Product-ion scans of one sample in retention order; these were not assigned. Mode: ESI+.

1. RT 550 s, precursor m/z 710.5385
(392.3076, 64)
(408.3029, 63)
(409.3049, 17)
(646.5381, 383)
(647.5428, 175)
(648.5452, 34)
(707.1711, 43)
(708.1682, 48)
(710.5378, 999)

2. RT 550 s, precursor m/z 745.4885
(104.0814, 44)
(184.0552, 999)
(185.0594, 66)
(428.3700, 254)
(429.3717, 42)
(491.2560, 44)
(493.2769, 133)
(500.4824, 42)
(509.1828, 103)
(518.4930, 75)
(687.4856, 138)
(688.4823, 72)
(743.5680, 56)
(743.6206, 67)
(745.4903, 845)

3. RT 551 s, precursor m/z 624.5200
(477.9859, 50)
(540.0045, 121)
(622.0287, 999)
(624.5203, 222)

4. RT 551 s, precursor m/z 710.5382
(353.1652, 42)
(381.1961, 14)
(390.2927, 42)
(392.3078, 69)
(393.3104, 15)
(408.3023, 43)
(409.3017, 17)
(454.2917, 24)
(646.5391, 330)
(647.5431, 150)
(648.5435, 33)
(708.1754, 23)
(708.5197, 16)
(710.5382, 999)

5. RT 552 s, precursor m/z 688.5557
(107.0587, 152)
(108.0226, 480)
(147.9919, 167)
(151.9655, 201)
(159.0969, 120)
(169.9765, 693)
(205.0717, 163)
(233.0646, 124)
(251.0783, 371)
(279.1104, 139)
(300.2844, 146)
(350.2980, 644)
(351.2990, 185)
(368.2467, 196)
(368.3097, 771)
(369.1929, 194)
(369.3112, 196)
(370.1902, 123)
(371.2501, 163)
(414.2978, 356)
(415.2980, 171)
(432.2552, 312)
(432.3113, 393)
(438.2982, 262)
(566.5452, 475)
(588.5352, 185)
(606.5476, 245)
(624.4895, 174)
(625.4913, 126)
(626.5170, 145)
(628.4453, 133)
(629.3596, 163)
(631.4210, 210)
(652.5308, 221)
(685.4548, 999)
(686.4583, 545)

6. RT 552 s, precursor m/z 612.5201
(85.0004, 188)
(95.0587, 17)
(97.0745, 27)
(109.0764, 12)
(111.0917, 11)
(144.0806, 46)
(177.1455, 69)
(195.1577, 79)
(196.1603, 11)
(239.2232, 37)
(257.2347, 42)
(275.2476, 11)
(295.1775, 11)
(297.1957, 254)
(298.1988, 46)
(355.1809, 16)
(356.2709, 23)
(357.1943, 20)
(610.5042, 33)
(612.5195, 999)

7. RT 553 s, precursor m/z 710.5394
(276.2563, 50)
(353.1641, 45)
(390.2929, 102)
(391.2949, 22)
(454.2921, 59)
(455.2949, 20)
(575.5036, 13)
(646.5386, 306)
(647.5432, 120)
(648.5462, 24)
(708.1733, 17)
(710.5381, 999)

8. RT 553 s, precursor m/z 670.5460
(108.0231, 263)
(135.0938, 43)
(147.9904, 56)
(321.1734, 119)
(332.2867, 55)
(350.2978, 999)
(351.3025, 262)
(352.3041, 46)
(368.3086, 209)
(369.3122, 45)
(371.2119, 75)
(381.1983, 240)
(382.2012, 85)
(414.2972, 289)
(415.2987, 81)
(432.3141, 66)
(528.5100, 48)
(530.4877, 50)
(542.4797, 54)
(546.5230, 58)
(548.5016, 53)
(607.4101, 87)
(608.4135, 66)
(609.4174, 60)
(667.4349, 338)
(668.4399, 236)
(668.5855, 80)

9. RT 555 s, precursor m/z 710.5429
(147.0957, 19)
(184.0575, 32)
(259.2289, 71)
(262.2409, 21)
(272.2460, 70)
(273.2491, 22)
(276.2571, 468)
(277.2588, 103)
(294.2699, 33)
(338.2964, 29)
(355.1805, 122)
(356.1802, 32)
(368.3070, 32)
(390.2905, 144)
(391.2952, 26)
(392.3091, 22)
(454.2939, 68)
(455.2969, 28)
(518.4915, 27)
(530.4917, 103)
(531.4962, 47)
(532.5101, 21)
(646.5408, 277)
(647.5420, 148)
(648.5472, 38)
(708.1742, 25)
(708.5259, 30)
(710.5383, 999)

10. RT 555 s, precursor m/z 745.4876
(184.0555, 559)
(185.0599, 24)
(239.2249, 25)
(313.2683, 27)
(428.3677, 42)
(469.1184, 30)
(489.2423, 123)
(490.2524, 35)
(496.3195, 38)
(497.3042, 179)
(498.3051, 45)
(687.4976, 29)
(743.5184, 28)
(743.6061, 34)
(745.4888, 999)

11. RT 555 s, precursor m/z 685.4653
(169.0826, 8)
(169.9755, 8)
(187.0921, 8)
(297.1745, 13)
(329.2043, 14)
(343.1799, 8)
(350.2997, 11)
(369.1963, 170)
(370.2003, 47)
(371.2057, 13)
(383.2190, 8)
(387.2068, 23)
(429.2203, 101)
(430.2238, 27)
(431.2310, 7)
(624.5006, 7)
(625.4437, 44)
(626.4427, 22)
(627.4529, 7)
(682.4915, 8)
(682.5954, 39)
(683.4408, 17)
(683.5071, 19)
(683.6056, 17)
(685.4665, 999)

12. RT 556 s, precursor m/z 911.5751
(313.2656, 10)
(314.2690, 7)
(347.0844, 7)
(515.2579, 10)
(518.3423, 7)
(655.3333, 27)
(656.3340, 9)
(659.3621, 65)
(660.3645, 17)
(661.3616, 5)
(749.5113, 12)
(750.5260, 5)
(909.5626, 5)
(909.6237, 5)
(911.5746, 999)

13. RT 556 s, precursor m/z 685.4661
(85.0000, 19)
(101.0438, 18)
(108.0238, 15)
(131.0616, 19)
(169.9771, 36)
(171.1003, 13)
(213.1104, 18)
(269.0842, 14)
(297.1742, 13)
(308.1425, 14)
(333.1981, 13)
(341.1951, 15)
(350.2989, 41)
(369.1970, 169)
(370.1995, 39)
(371.2133, 16)
(387.2072, 18)
(397.1978, 16)
(401.2234, 17)
(414.2961, 21)
(427.2064, 15)
(429.2180, 86)
(430.2220, 50)
(432.2484, 19)
(560.4962, 17)
(578.5049, 15)
(625.4469, 49)
(626.4359, 36)
(627.4316, 26)
(628.4521, 21)
(682.4845, 27)
(682.6014, 114)
(683.4457, 70)
(683.5173, 51)
(683.6030, 50)
(685.4648, 999)

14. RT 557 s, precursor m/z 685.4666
(85.0013, 19)
(108.0232, 20)
(119.0640, 12)
(168.0821, 11)
(169.9751, 14)
(189.1102, 11)
(213.1137, 14)
(231.1207, 12)
(269.0891, 12)
(273.1806, 9)
(308.1380, 17)
(315.1853, 10)
(350.2972, 72)
(351.2996, 13)
(353.1984, 11)
(368.3075, 14)
(369.1950, 179)
(370.1990, 51)
(387.2060, 12)
(388.2134, 13)
(414.2999, 24)
(429.2197, 82)
(430.2272, 23)
(431.2292, 12)
(432.2462, 13)
(625.4428, 64)
(626.4436, 43)
(627.4516, 29)
(628.4413, 20)
(629.4559, 16)
(682.5076, 16)
(682.5967, 58)
(683.4389, 19)
(683.5297, 32)
(683.6021, 47)
(685.4649, 999)

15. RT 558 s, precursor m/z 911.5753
(104.0809, 55)
(163.0890, 30)
(184.0559, 49)
(207.9821, 37)
(259.1565, 118)
(415.1719, 412)
(419.2519, 49)
(471.2344, 299)
(510.3842, 48)
(515.2556, 150)
(516.2552, 50)
(518.3430, 310)
(519.3486, 56)
(527.2955, 268)
(533.2665, 31)
(536.3566, 89)
(537.3598, 31)
(563.2239, 88)
(581.2356, 135)
(583.3607, 29)
(611.4214, 30)
(612.4380, 30)
(619.2912, 83)
(639.2820, 40)
(659.3702, 60)
(660.3723, 44)
(675.3495, 98)
(693.3608, 48)
(731.4161, 92)
(774.5453, 47)
(851.5555, 42)
(885.5639, 33)
(908.6202, 56)
(909.5243, 32)
(909.6106, 73)
(911.5720, 999)

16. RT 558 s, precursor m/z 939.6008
(328.1571, 7)
(357.1564, 6)
(472.2421, 8)
(518.4899, 5)
(527.2969, 6)
(528.3058, 8)
(582.2397, 5)
(661.4154, 5)
(774.5468, 6)
(937.5947, 23)
(939.6012, 999)

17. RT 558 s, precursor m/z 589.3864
(313.1685, 52)
(331.1800, 376)
(332.1819, 59)
(337.1693, 319)
(338.1724, 41)
(528.4362, 76)
(569.4177, 79)
(587.4279, 999)
(587.5460, 87)
(589.3851, 67)

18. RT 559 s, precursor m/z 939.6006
(107.0608, 5)
(149.0721, 5)
(328.1581, 10)
(353.1784, 5)
(371.1772, 6)
(373.1911, 5)
(415.1755, 7)
(416.1741, 5)
(419.2524, 7)
(471.2325, 10)
(472.2489, 7)
(481.2532, 7)
(527.2978, 8)
(528.3027, 9)
(555.1896, 6)
(575.4213, 6)
(605.3901, 7)
(611.4285, 13)
(627.2082, 7)
(638.3030, 5)
(645.2206, 5)
(661.4100, 7)
(662.4000, 5)
(771.5010, 12)
(774.5545, 36)
(775.5650, 12)
(880.5892, 5)
(936.6335, 8)
(937.5951, 37)
(939.6009, 999)

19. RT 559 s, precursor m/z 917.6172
(104.0814, 71)
(219.1592, 121)
(415.1697, 999)
(416.1714, 229)
(471.2337, 954)
(472.2368, 260)
(473.2386, 74)
(510.3914, 77)
(518.3464, 322)
(519.3483, 115)
(527.2990, 944)
(528.3022, 387)
(536.3575, 95)
(563.2244, 286)
(564.2304, 117)
(579.2559, 124)
(581.2375, 272)
(583.3636, 116)
(607.2509, 99)
(619.2899, 184)
(620.2888, 75)
(625.2216, 308)
(626.2292, 78)
(637.2988, 141)
(638.3029, 86)
(639.2799, 236)
(643.2330, 106)
(675.3528, 190)
(731.4153, 181)
(732.4219, 128)
(774.5525, 147)
(775.5555, 106)
(776.5582, 71)
(885.5532, 100)
(914.6166, 286)
(915.6190, 271)

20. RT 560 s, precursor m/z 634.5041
(107.0603, 129)
(131.0597, 116)
(133.0793, 224)
(135.0956, 134)
(145.0810, 119)
(147.0968, 172)
(149.0752, 315)
(149.1132, 162)
(155.0650, 134)
(157.0798, 216)
(159.0966, 240)
(161.0768, 149)
(163.0930, 120)
(171.0946, 128)
(175.0922, 208)
(183.0963, 164)
(187.0958, 193)
(211.1328, 120)
(269.1784, 132)
(297.1744, 187)
(309.2304, 169)
(321.1711, 173)
(339.1846, 139)
(343.2136, 144)
(353.2023, 132)
(355.1855, 221)
(367.1799, 158)
(381.1950, 834)
(382.2033, 224)
(491.4021, 223)
(575.4272, 999)
(576.4305, 277)
(631.4755, 514)
(632.4106, 122)
(632.4639, 307)
(634.4952, 197)

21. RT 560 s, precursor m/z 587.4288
(133.0789, 24)
(161.1115, 22)
(171.0980, 31)
(313.1698, 85)
(331.1793, 513)
(332.1816, 95)
(333.1945, 21)
(337.1669, 28)
(558.0140, 43)
(569.4174, 83)
(570.4178, 44)
(584.4360, 52)
(585.4493, 70)
(587.4279, 999)

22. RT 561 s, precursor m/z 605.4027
(133.0431, 21)
(161.0403, 70)
(179.0509, 62)
(189.0369, 25)
(197.0643, 25)
(207.0501, 112)
(208.0535, 20)
(225.0612, 431)
(226.0645, 44)
(321.1243, 24)
(353.1617, 18)
(355.2147, 25)
(433.2522, 140)
(434.2545, 25)
(490.3109, 21)
(493.2735, 103)
(494.2750, 34)
(545.3807, 216)
(546.3847, 85)
(547.3900, 19)
(602.4439, 130)
(603.4479, 96)
(605.4011, 999)

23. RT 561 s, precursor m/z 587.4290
(159.0967, 55)
(313.1684, 40)
(331.1800, 879)
(332.1831, 153)
(333.1924, 36)
(337.1674, 41)
(558.0228, 50)
(569.4189, 58)
(584.4380, 96)
(585.4425, 142)
(587.4276, 999)

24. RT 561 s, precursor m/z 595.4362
(84.0526, 52)
(95.0602, 46)
(105.0435, 66)
(107.0602, 83)
(131.0626, 43)
(133.0775, 57)
(135.0948, 52)
(145.0807, 74)
(149.1124, 42)
(175.1289, 42)
(219.0844, 106)
(250.2425, 43)
(255.1433, 41)
(277.1678, 63)
(313.1900, 119)
(323.1898, 64)
(337.1689, 492)
(338.1981, 173)
(339.1850, 579)
(339.2920, 62)
(340.1851, 132)
(340.2953, 56)
(341.1993, 352)
(342.2024, 85)
(343.1824, 68)
(343.2162, 162)
(357.1942, 97)
(528.4391, 41)
(592.4360, 89)
(592.6727, 101)
(593.4164, 999)

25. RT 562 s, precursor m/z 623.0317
(289.9322, 50)
(331.9447, 73)
(351.9520, 46)
(369.1970, 45)
(393.9642, 150)
(413.9718, 97)
(415.9669, 78)
(455.9830, 143)
(457.9783, 38)
(475.9901, 130)
(477.9859, 247)
(540.0038, 717)
(541.0053, 76)
(558.0159, 232)
(623.0319, 999)

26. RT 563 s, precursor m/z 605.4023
(95.0583, 28)
(133.0781, 44)
(145.0794, 40)
(147.0959, 37)
(149.1117, 43)
(161.0396, 51)
(179.0520, 54)
(189.0375, 32)
(207.0489, 127)
(225.0607, 341)
(226.0659, 38)
(227.0736, 34)
(281.1291, 46)
(317.1608, 40)
(321.1217, 34)
(325.2046, 44)
(346.2261, 47)
(353.1671, 52)
(353.1989, 69)
(355.2182, 79)
(433.2530, 92)
(434.2534, 29)
(490.3111, 135)
(491.3044, 30)
(493.2752, 119)
(494.2755, 45)
(499.2091, 29)
(501.3185, 28)
(519.3250, 35)
(545.3758, 176)
(546.3805, 45)
(547.3911, 29)
(573.4128, 58)
(602.4410, 543)
(603.4453, 331)
(605.4042, 999)

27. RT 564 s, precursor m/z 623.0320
(287.9373, 42)
(289.9333, 49)
(290.9173, 35)
(329.9508, 39)
(331.9449, 82)
(351.9531, 68)
(353.9478, 48)
(369.1953, 35)
(373.9579, 45)
(393.9648, 171)
(413.9714, 118)
(415.9657, 105)
(455.9836, 151)
(457.9814, 63)
(475.9897, 173)
(477.9860, 323)
(478.9836, 36)
(540.0040, 822)
(541.0085, 79)
(558.0151, 227)
(623.0321, 999)

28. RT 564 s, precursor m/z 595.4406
(84.0534, 9)
(133.0779, 15)
(145.0793, 9)
(219.0832, 12)
(250.2388, 10)
(297.1735, 12)
(313.1898, 26)
(337.1710, 16)
(338.1758, 9)
(339.1846, 206)
(339.2888, 18)
(340.1888, 41)
(341.1994, 72)
(342.2042, 20)
(343.2163, 21)
(357.1962, 35)
(505.3084, 14)
(592.4265, 14)
(592.6743, 14)
(593.4177, 93)
(593.4803, 20)
(595.4387, 999)

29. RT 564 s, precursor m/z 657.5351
(85.0004, 218)
(95.0596, 84)
(96.0534, 70)
(97.0745, 66)
(256.2507, 113)
(262.2400, 142)
(276.2586, 601)
(277.2605, 122)
(280.2510, 145)
(334.3019, 409)
(335.3069, 100)
(339.1842, 146)
(339.2404, 113)
(341.1969, 112)
(355.1800, 257)
(399.2061, 173)
(401.2201, 76)
(401.2597, 74)
(500.4815, 255)
(501.4796, 104)
(514.4963, 786)
(515.4984, 415)
(518.4901, 312)
(519.4968, 128)
(532.5073, 999)
(533.5092, 420)
(534.4861, 115)
(534.5241, 105)
(595.4314, 168)
(596.4385, 89)
(597.4459, 158)
(598.4445, 73)
(654.4365, 90)
(654.5665, 562)
(655.4565, 645)
(655.5697, 390)

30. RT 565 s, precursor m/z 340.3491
(88.0492, 72)
(97.0726, 37)
(135.0942, 34)
(181.0661, 29)
(200.1860, 43)
(296.3195, 52)
(338.3335, 36)
(340.3483, 999)

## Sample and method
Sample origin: Sarcophyton glaucum
Instrument: maXis
Latitude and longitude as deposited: 7.18 N, 134.36 E
Strain: S. glaucum clade F
Material: soft coral crude extract
Method: C18 reverse phase, ESI positive, maXis
Setting: Wonder Channel
Extract: dichloromethane-methanol (1:1)
Dataset: Sarcophyton coral samples from Palau
